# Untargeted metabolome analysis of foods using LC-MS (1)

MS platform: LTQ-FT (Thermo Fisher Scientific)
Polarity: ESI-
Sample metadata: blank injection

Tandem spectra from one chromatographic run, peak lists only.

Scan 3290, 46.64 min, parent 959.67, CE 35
  863.24:10000
  906.09:3408
  935.78:9561

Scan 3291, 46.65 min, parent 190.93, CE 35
  146.87:10000
  162.88:261
  172.10:307
  173.15:1381

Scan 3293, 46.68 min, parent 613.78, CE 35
  339.01:4512
  486.14:2593
  518.12:3840
  525.32:5024
  555.93:2952
  567.78:10000
  569.85:6274
  591.12:3662
  594.96:2617
  595.65:4075
  596.51:5898
  604.22:1971
  604.94:1851
  613.57:9272

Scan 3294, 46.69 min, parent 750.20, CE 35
  572.82:2042
  614.77:2695
  651.24:2993
  665.87:983
  669.46:2812
  683.30:3689
  691.89:4062
  697.74:1132
  703.11:983
  708.90:1006
  717.78:4067
  728.19:2129
  732.00:10000
  732.99:3342

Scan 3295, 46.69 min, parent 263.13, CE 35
  151.07:391
  185.13:832
  191.01:229
  201.17:3530
  203.19:820
  219.09:3030
  220.80:603
  226.99:1072
  245.12:10000

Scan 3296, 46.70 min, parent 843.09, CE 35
  630.63:3352
  796.76:10000
  802.87:3511
  819.86:2527
  833.97:2849

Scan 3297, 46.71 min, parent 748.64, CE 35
  308.16:1749
  464.65:7598
  618.69:3479
  653.02:1736
  660.39:4731
  684.40:1335
  688.39:2474
  701.71:2040
  704.23:1836
  704.91:1465
  729.77:3391
  730.63:10000
  738.68:2374
  739.83:5591

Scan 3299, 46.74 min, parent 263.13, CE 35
  151.03:300
  185.01:615
  201.10:2156
  203.14:304
  219.15:4211
  227.10:1107
  245.06:10000

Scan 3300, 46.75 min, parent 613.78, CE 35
  275.76:2253
  398.07:2313
  482.01:3848
  539.22:2803
  553.04:2844
  555.79:2311
  567.38:4026
  573.02:3943
  577.34:7998
  585.02:4692
  592.98:5840
  595.20:2766
  595.95:6304
  603.88:10000

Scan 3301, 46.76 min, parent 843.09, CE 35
  632.14:858
  779.09:524
  812.52:1277
  824.71:10000

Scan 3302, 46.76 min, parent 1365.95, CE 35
  1303.84:9351
  1347.28:10000

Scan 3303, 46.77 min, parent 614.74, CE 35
  320.40:3667
  367.01:1494
  478.09:9092
  486.04:2288
  547.01:2791
  552.74:3040
  561.81:9600
  574.84:5298
  578.05:1544
  588.74:1702
  591.83:10000
  596.09:3972
  596.83:7671
  614.84:2202

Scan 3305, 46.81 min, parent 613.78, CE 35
  311.36:4260
  351.13:6201
  371.47:1848
  530.87:2783
  560.99:5757
  567.94:8359
  569.15:4495
  570.06:2251
  570.97:2047
  588.98:3101
  591.13:8535
  594.59:1829
  595.82:6870
  604.22:10000

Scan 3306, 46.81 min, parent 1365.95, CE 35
  1346.11:10000
  1347.24:3936

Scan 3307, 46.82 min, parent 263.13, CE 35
  150.94:258
  185.12:1034
  201.27:1400
  219.07:3130
  227.12:759
  229.20:336
  245.19:10000

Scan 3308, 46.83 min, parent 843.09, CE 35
  637.11:1942
  743.04:4446
  796.67:10000
  824.05:3394
  824.77:1453
  843.12:767

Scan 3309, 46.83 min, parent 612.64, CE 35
  401.09:1837
  465.98:6641
  482.19:4094
  484.08:2832
  500.92:1608
  521.29:2444
  540.09:2085
  543.08:2014
  545.20:3872
  556.61:10000
  566.05:3809
  566.74:4368
  594.03:6401
  609.68:3054

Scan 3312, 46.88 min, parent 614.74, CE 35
  406.11:2883
  499.52:3853
  527.89:4878
  534.54:8799
  550.93:5981
  568.74:10000
  570.99:2607
  589.01:3770
  591.03:4163
  592.00:3616
  593.33:3020
  596.04:3220
  597.02:4773
  606.47:6177

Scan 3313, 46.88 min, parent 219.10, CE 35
  175.02:671
  201.06:10000

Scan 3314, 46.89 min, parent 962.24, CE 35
  918.22:10000
  944.05:5356

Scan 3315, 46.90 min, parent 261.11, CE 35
  187.07:233
  199.23:442
  214.95:506
  217.06:626
  225.08:4062
  227.14:556
  243.13:10000

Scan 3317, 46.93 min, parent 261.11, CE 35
  125.09:233
  187.17:339
  214.98:1065
  216.94:651
  225.13:2854
  226.97:214
  243.17:10000

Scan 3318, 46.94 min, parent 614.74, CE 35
  304.08:2910
  385.21:2910
  487.27:2817
  506.16:3774
  522.04:3894
  546.77:2330
  547.81:5713
  552.24:2128
  567.72:5864
  570.26:6987
  571.28:10000
  578.04:4705
  591.46:4788
  605.27:2454

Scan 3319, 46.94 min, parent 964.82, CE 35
  550.44:1447
  732.22:1442
  756.10:4421
  796.26:3340
  806.98:4868
  918.71:6064
  924.32:10000
  941.11:1172

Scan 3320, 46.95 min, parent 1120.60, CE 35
  1063.39:4099
  1089.76:10000
  1102.73:1337

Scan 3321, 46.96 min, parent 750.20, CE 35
  255.03:3208
  322.02:5312
  657.79:1969
  681.46:1467
  695.49:1371
  704.15:3962
  706.40:2842
  709.94:4016
  713.67:1771
  718.75:5669
  722.49:6685
  731.59:6851
  732.44:10000
  741.30:5796

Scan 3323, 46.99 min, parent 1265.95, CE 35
  1058.91:2357
  1105.83:10000
  1201.63:616
  1229.89:607

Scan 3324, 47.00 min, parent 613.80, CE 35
  179.65:8374
  327.12:3831
  427.10:2869
  483.12:5020
  528.16:5615
  537.79:3301
  549.30:3169
  550.15:4368
  567.90:9326
  570.41:10000
  584.03:3396
  595.17:3662
  596.08:4937
  613.68:7720

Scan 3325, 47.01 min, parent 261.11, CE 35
  187.11:357
  199.15:394
  215.04:332
  216.93:417
  225.10:3940
  227.10:508
  243.09:10000
  243.79:479
  260.82:227

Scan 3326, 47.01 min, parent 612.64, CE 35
  340.59:824
  379.21:1126
  423.11:909
  522.14:1888
  543.77:786
  549.58:1187
  566.00:805
  569.54:3115
  584.72:906
  588.87:1440
  590.36:3916
  593.91:10000
  594.88:3752
  603.12:4702
